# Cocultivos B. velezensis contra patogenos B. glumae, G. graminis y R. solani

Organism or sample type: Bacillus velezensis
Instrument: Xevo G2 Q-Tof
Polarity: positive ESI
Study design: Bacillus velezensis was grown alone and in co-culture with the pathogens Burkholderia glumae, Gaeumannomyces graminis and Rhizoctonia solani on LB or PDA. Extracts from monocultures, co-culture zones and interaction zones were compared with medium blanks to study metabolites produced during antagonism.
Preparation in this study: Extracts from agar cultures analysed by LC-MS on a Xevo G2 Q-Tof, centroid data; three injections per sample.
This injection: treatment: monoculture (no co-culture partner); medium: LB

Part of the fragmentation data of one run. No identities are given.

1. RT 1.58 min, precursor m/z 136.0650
{119.038, 1.000}
{92.027, 0.443}
{136.065, 0.127}
{120.041, 0.070}
{77.043, 0.057}
{94.044, 0.055}
{67.032, 0.051}
{122.086, 0.044}
{80.976, 0.042}

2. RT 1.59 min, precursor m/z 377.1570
{245.133, 1.000}
{97.078, 0.337}
{133.034, 0.289}
{103.057, 0.176}
{304.140, 0.134}
{87.029, 0.103}
{172.116, 0.082}
{246.135, 0.082}
{134.062, 0.079}
{152.072, 0.079}

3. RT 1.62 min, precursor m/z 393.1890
{245.133, 1.000}
{103.057, 0.701}
{393.187, 0.603}
{97.079, 0.459}
{107.051, 0.283}
{131.051, 0.206}
{246.137, 0.183}
{79.058, 0.149}
{153.069, 0.111}
{109.080, 0.102}

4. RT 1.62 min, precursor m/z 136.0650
{119.039, 1.000}
{92.027, 0.404}
{136.064, 0.150}
{91.058, 0.143}
{92.057, 0.117}
{117.059, 0.062}
{120.035, 0.061}
{94.039, 0.058}
{94.996, 0.044}
{67.033, 0.043}

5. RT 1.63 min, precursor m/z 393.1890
{245.133, 1.000}
{103.057, 0.742}
{393.186, 0.734}
{97.079, 0.421}
{107.051, 0.221}
{246.136, 0.136}
{131.053, 0.128}
{153.067, 0.116}
{79.057, 0.114}
{109.078, 0.092}

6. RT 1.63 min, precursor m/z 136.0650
{119.038, 1.000}
{92.028, 0.653}
{136.064, 0.290}
{91.058, 0.266}
{91.045, 0.133}
{117.061, 0.133}
{118.071, 0.106}
{94.045, 0.096}
{120.037, 0.090}
{95.078, 0.061}

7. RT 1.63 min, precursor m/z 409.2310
{198.131, 1.000}
{199.133, 0.223}
{166.080, 0.171}
{171.105, 0.170}
{149.074, 0.159}
{170.095, 0.129}
{253.141, 0.127}
{252.061, 0.122}
{141.072, 0.115}
{122.096, 0.103}

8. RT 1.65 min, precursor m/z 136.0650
{119.037, 1.000}
{91.057, 0.547}
{92.026, 0.322}
{92.058, 0.127}
{136.065, 0.111}
{94.044, 0.066}
{117.062, 0.054}
{77.016, 0.050}
{120.041, 0.041}

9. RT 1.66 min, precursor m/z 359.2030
{211.148, 1.000}
{359.201, 0.941}
{245.132, 0.298}
{212.150, 0.106}
{153.069, 0.082}
{103.058, 0.057}
{313.194, 0.046}
{109.080, 0.044}
{131.052, 0.041}

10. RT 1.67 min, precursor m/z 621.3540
{398.236, 1.000}
{603.339, 0.256}
{399.237, 0.133}
{289.173, 0.127}
{396.259, 0.127}
{306.167, 0.106}
{290.176, 0.089}
{378.246, 0.078}
{485.298, 0.065}
{511.282, 0.065}

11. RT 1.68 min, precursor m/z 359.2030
{211.148, 1.000}
{359.203, 0.916}
{97.079, 0.686}
{103.057, 0.581}
{245.134, 0.278}
{107.053, 0.163}
{109.079, 0.144}
{79.056, 0.098}
{153.070, 0.090}
{212.152, 0.090}

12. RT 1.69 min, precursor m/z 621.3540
{398.235, 1.000}
{621.355, 0.364}
{306.171, 0.231}
{204.106, 0.219}
{399.241, 0.181}
{603.346, 0.119}
{529.295, 0.073}
{289.172, 0.071}
{162.096, 0.068}
{298.177, 0.065}

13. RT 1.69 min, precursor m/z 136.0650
{119.039, 1.000}
{91.058, 0.512}
{92.028, 0.463}
{136.063, 0.086}
{65.043, 0.080}
{92.057, 0.073}
{118.061, 0.070}
{93.030, 0.068}
{89.042, 0.064}
{94.070, 0.053}

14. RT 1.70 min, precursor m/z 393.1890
{245.132, 1.000}
{393.185, 0.748}
{246.135, 0.135}
{153.069, 0.085}
{103.057, 0.076}
{131.053, 0.071}
{199.127, 0.067}
{302.129, 0.042}

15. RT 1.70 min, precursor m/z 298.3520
{298.352, 1.000}
{198.132, 0.513}
{186.223, 0.503}
{158.195, 0.491}
{182.101, 0.470}
{168.085, 0.463}
{184.116, 0.246}
{156.086, 0.137}
{167.079, 0.137}
{142.078, 0.135}

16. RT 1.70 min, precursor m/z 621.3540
{398.238, 1.000}
{621.358, 0.223}
{399.236, 0.160}
{603.348, 0.106}
{381.224, 0.071}
{150.088, 0.070}
{306.174, 0.063}
{172.075, 0.054}
{457.276, 0.052}
{204.105, 0.051}

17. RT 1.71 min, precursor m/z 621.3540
{398.238, 1.000}
{621.363, 0.257}
{306.174, 0.160}
{204.109, 0.109}
{604.353, 0.100}
{347.234, 0.078}
{399.235, 0.069}
{603.346, 0.057}
{396.271, 0.057}
{210.111, 0.051}

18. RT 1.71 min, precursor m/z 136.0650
{119.038, 1.000}
{92.026, 0.338}
{91.059, 0.185}
{136.066, 0.156}
{80.977, 0.095}
{94.043, 0.091}
{120.043, 0.086}

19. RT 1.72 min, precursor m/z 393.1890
{245.132, 1.000}
{393.185, 0.676}
{246.135, 0.121}
{103.057, 0.069}
{153.068, 0.063}
{131.052, 0.062}
{199.126, 0.055}

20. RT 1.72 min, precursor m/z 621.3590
{398.236, 1.000}
{621.354, 0.410}
{399.243, 0.175}
{289.165, 0.145}
{210.113, 0.140}
{306.165, 0.122}
{440.242, 0.113}
{603.348, 0.100}
{344.228, 0.098}
{380.228, 0.089}

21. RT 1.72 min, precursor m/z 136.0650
{119.038, 1.000}
{92.027, 0.333}
{94.044, 0.195}
{136.065, 0.105}
{80.975, 0.090}
{120.041, 0.087}
{77.015, 0.084}
{65.012, 0.062}
{117.061, 0.046}
{78.024, 0.042}

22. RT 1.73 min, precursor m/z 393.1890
{245.134, 1.000}
{393.187, 0.722}
{103.057, 0.625}
{97.079, 0.404}
{107.052, 0.181}
{131.051, 0.141}
{109.078, 0.115}
{246.137, 0.108}
{153.070, 0.093}
{79.057, 0.082}

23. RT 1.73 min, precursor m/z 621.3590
{398.237, 1.000}
{621.355, 0.429}
{399.236, 0.242}
{110.059, 0.182}
{204.101, 0.133}
{138.054, 0.105}
{396.257, 0.103}
{490.267, 0.100}
{603.352, 0.083}
{200.108, 0.069}

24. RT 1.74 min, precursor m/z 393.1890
{245.132, 1.000}
{393.185, 0.788}
{246.136, 0.106}
{131.051, 0.090}
{103.058, 0.086}
{153.069, 0.084}
{199.128, 0.078}

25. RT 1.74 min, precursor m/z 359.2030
{211.148, 1.000}
{359.203, 1.000}
{97.079, 0.569}
{103.057, 0.458}
{245.133, 0.267}
{107.053, 0.184}
{109.079, 0.130}
{79.057, 0.116}
{212.151, 0.098}
{153.069, 0.090}

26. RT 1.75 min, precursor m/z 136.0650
{119.038, 1.000}
{92.028, 0.570}
{136.064, 0.261}
{120.042, 0.130}
{67.033, 0.103}
{94.045, 0.096}
{82.044, 0.063}
{120.089, 0.057}
{109.056, 0.051}
{119.091, 0.049}

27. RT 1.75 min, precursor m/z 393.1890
{245.133, 1.000}
{393.186, 0.733}
{103.057, 0.598}
{97.079, 0.417}
{107.052, 0.193}
{131.051, 0.139}
{153.072, 0.105}
{246.137, 0.103}
{79.057, 0.088}
{109.079, 0.077}

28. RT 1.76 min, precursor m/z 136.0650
{119.038, 1.000}
{92.029, 0.471}
{94.040, 0.204}
{136.064, 0.197}
{65.016, 0.070}
{120.040, 0.065}
{109.014, 0.064}
{98.986, 0.063}
{67.032, 0.059}
{91.062, 0.049}

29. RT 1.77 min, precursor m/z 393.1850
{245.132, 1.000}
{103.057, 0.730}
{393.187, 0.716}
{97.079, 0.438}
{107.052, 0.234}
{109.079, 0.147}
{131.053, 0.130}
{153.069, 0.117}
{79.057, 0.108}
{246.136, 0.098}

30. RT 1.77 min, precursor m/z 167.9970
{135.018, 1.000}
{109.014, 0.244}
{136.022, 0.234}
{108.006, 0.190}
{124.025, 0.177}
{115.062, 0.146}
{167.993, 0.128}
{110.022, 0.112}
{65.040, 0.077}
{80.053, 0.068}

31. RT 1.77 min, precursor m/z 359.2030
{211.148, 1.000}
{359.202, 0.864}
{97.079, 0.587}
{103.057, 0.497}
{245.132, 0.282}
{107.052, 0.198}
{109.079, 0.170}
{131.052, 0.135}
{79.058, 0.100}
{153.070, 0.094}

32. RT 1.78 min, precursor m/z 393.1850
{245.134, 1.000}
{393.187, 0.673}
{103.057, 0.622}
{97.079, 0.371}
{107.052, 0.206}
{131.053, 0.175}
{109.079, 0.137}
{79.058, 0.129}
{229.918, 0.124}
{246.137, 0.101}

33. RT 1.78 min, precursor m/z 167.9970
{135.016, 1.000}
{136.022, 0.676}
{108.005, 0.394}
{124.026, 0.312}
{167.996, 0.305}
{109.014, 0.263}
{110.018, 0.248}
{156.084, 0.192}
{92.054, 0.176}
{80.052, 0.111}

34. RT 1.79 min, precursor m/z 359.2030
{359.200, 1.000}
{211.148, 0.972}
{245.135, 0.195}
{212.151, 0.144}
{153.070, 0.082}
{103.057, 0.069}
{199.126, 0.056}
{196.130, 0.056}
{165.145, 0.056}
{136.065, 0.055}

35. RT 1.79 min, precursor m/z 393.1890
{245.134, 1.000}
{393.188, 0.890}
{97.079, 0.742}
{103.057, 0.690}
{107.052, 0.263}
{246.136, 0.216}
{79.056, 0.181}
{109.078, 0.151}
{131.051, 0.149}
{153.071, 0.139}

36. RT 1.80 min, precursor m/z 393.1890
{245.132, 1.000}
{393.185, 0.891}
{103.057, 0.728}
{97.080, 0.459}
{107.052, 0.238}
{131.052, 0.188}
{109.080, 0.138}
{153.072, 0.114}
{79.057, 0.106}
{302.134, 0.082}

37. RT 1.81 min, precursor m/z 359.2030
{359.201, 1.000}
{211.148, 0.989}
{245.133, 0.252}
{165.145, 0.094}
{153.069, 0.082}
{212.147, 0.076}
{109.080, 0.057}
{246.130, 0.057}
{103.057, 0.052}
{123.097, 0.048}

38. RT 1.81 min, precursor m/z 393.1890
{245.132, 1.000}
{103.057, 0.648}
{393.188, 0.567}
{97.079, 0.368}
{131.050, 0.246}
{107.052, 0.191}
{79.058, 0.145}
{109.079, 0.115}
{246.137, 0.108}
{153.074, 0.084}

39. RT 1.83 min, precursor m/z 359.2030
{359.200, 1.000}
{211.148, 0.992}
{245.131, 0.278}
{212.148, 0.206}
{153.069, 0.089}
{268.152, 0.061}
{313.193, 0.056}
{103.058, 0.056}
{165.137, 0.054}
{199.124, 0.045}

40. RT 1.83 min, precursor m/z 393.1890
{245.133, 1.000}
{103.058, 0.819}
{393.185, 0.738}
{97.079, 0.397}
{107.051, 0.217}
{131.050, 0.165}
{77.042, 0.143}
{199.128, 0.140}
{79.059, 0.103}
{153.069, 0.101}

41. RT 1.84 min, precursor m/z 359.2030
{211.148, 1.000}
{359.201, 0.768}
{97.080, 0.594}
{103.057, 0.445}
{245.134, 0.299}
{107.052, 0.149}
{212.152, 0.099}
{153.066, 0.093}
{79.055, 0.090}
{77.042, 0.086}

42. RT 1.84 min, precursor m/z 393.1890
{245.133, 1.000}
{103.057, 0.874}
{393.189, 0.492}
{97.079, 0.331}
{107.052, 0.229}
{131.052, 0.217}
{110.085, 0.125}
{153.067, 0.112}
{77.043, 0.111}
{95.064, 0.089}

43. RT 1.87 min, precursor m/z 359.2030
{211.148, 1.000}
{359.203, 0.817}
{97.080, 0.610}
{103.057, 0.488}
{245.135, 0.471}
{107.052, 0.221}
{212.150, 0.186}
{109.080, 0.165}
{77.042, 0.135}
{131.055, 0.135}

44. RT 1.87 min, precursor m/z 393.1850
{393.187, 1.000}
{245.133, 0.940}
{103.057, 0.857}
{97.080, 0.429}
{107.053, 0.225}
{131.055, 0.194}
{79.056, 0.182}
{246.130, 0.148}
{153.070, 0.126}
{239.062, 0.120}

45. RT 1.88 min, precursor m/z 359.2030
{211.148, 1.000}
{359.201, 0.678}
{97.079, 0.622}
{103.057, 0.399}
{245.134, 0.192}
{131.054, 0.144}
{107.054, 0.135}
{109.079, 0.132}
{212.154, 0.077}
{153.069, 0.077}

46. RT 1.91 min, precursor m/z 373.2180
{225.166, 1.000}
{373.218, 0.881}
{111.094, 0.742}
{103.057, 0.610}
{259.149, 0.361}
{167.084, 0.250}
{131.049, 0.240}
{137.111, 0.194}
{226.167, 0.191}
{107.053, 0.188}

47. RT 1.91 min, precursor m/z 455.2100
{135.049, 1.000}
{105.073, 0.997}
{455.207, 0.870}
{341.168, 0.660}
{343.143, 0.446}
{161.099, 0.300}
{133.066, 0.282}
{219.102, 0.267}
{107.052, 0.257}
{165.100, 0.257}

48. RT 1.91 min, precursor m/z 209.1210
{107.053, 1.000}
{115.058, 0.262}
{77.042, 0.244}
{142.069, 0.198}
{168.072, 0.152}
{91.056, 0.146}
{183.084, 0.132}
{79.056, 0.124}
{124.115, 0.122}
{116.060, 0.114}

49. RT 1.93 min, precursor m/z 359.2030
{211.148, 1.000}
{97.079, 0.702}
{359.202, 0.659}
{103.057, 0.576}
{123.095, 0.173}
{131.054, 0.168}
{153.071, 0.146}
{79.060, 0.143}
{245.132, 0.142}
{107.052, 0.128}

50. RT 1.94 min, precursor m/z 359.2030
{359.206, 1.000}
{103.058, 0.940}
{211.148, 0.842}
{97.079, 0.688}
{131.053, 0.255}
{245.133, 0.214}
{123.096, 0.179}
{109.083, 0.146}
{194.071, 0.140}
{212.150, 0.123}

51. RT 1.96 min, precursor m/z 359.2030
{211.146, 1.000}
{359.202, 0.541}
{103.057, 0.406}
{97.078, 0.395}
{245.136, 0.288}
{165.142, 0.167}
{79.059, 0.137}
{94.007, 0.121}
{107.049, 0.115}
{153.073, 0.091}

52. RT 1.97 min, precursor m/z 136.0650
{119.039, 1.000}
{92.028, 0.432}
{136.068, 0.170}
{65.016, 0.170}
{109.052, 0.108}
{80.052, 0.095}
{93.064, 0.064}
{67.031, 0.059}
{68.981, 0.059}
{120.036, 0.044}

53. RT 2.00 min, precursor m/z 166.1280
{94.068, 1.000}
{122.100, 0.693}
{108.083, 0.669}
{93.060, 0.362}
{81.059, 0.220}
{96.080, 0.202}
{80.050, 0.162}
{78.040, 0.149}
{79.054, 0.111}
{82.062, 0.109}

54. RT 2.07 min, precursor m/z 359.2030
{359.198, 1.000}
{211.148, 0.948}
{97.081, 0.918}
{103.058, 0.478}
{245.133, 0.296}
{79.053, 0.196}
{109.079, 0.174}
{131.054, 0.172}
{123.091, 0.165}
{124.107, 0.141}

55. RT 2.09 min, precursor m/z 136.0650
{119.038, 1.000}
{92.028, 0.874}
{120.044, 0.330}
{136.068, 0.261}
{77.017, 0.142}
{98.979, 0.102}
{93.021, 0.069}
{119.007, 0.053}
{67.046, 0.049}
{122.072, 0.047}

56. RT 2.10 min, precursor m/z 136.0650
{119.037, 1.000}
{92.029, 0.513}
{94.044, 0.195}
{136.063, 0.113}
{92.055, 0.081}
{98.988, 0.070}
{65.017, 0.068}
{93.054, 0.068}
{92.067, 0.043}

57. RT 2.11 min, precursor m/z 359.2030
{211.147, 1.000}
{359.202, 0.355}
{245.134, 0.209}
{123.091, 0.204}
{109.082, 0.069}
{164.113, 0.065}
{136.065, 0.063}
{103.059, 0.062}
{125.077, 0.062}
{120.065, 0.059}

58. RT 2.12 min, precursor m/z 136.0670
{119.039, 1.000}
{92.026, 0.312}
{136.064, 0.215}
{120.045, 0.121}
{65.015, 0.080}
{67.033, 0.048}
{80.968, 0.043}
{80.976, 0.040}
{97.039, 0.040}

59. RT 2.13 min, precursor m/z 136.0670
{119.039, 1.000}
{92.027, 0.499}
{136.068, 0.138}
{120.034, 0.116}
{80.978, 0.108}
{118.976, 0.056}
{77.043, 0.051}
{94.070, 0.046}
{120.040, 0.045}
{67.030, 0.042}

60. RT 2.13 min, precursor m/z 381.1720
{235.131, 1.000}
{236.131, 0.501}
{291.130, 0.349}
{277.156, 0.332}
{365.169, 0.272}
{248.133, 0.262}
{175.099, 0.204}
{237.141, 0.187}
{155.085, 0.185}
{185.101, 0.175}
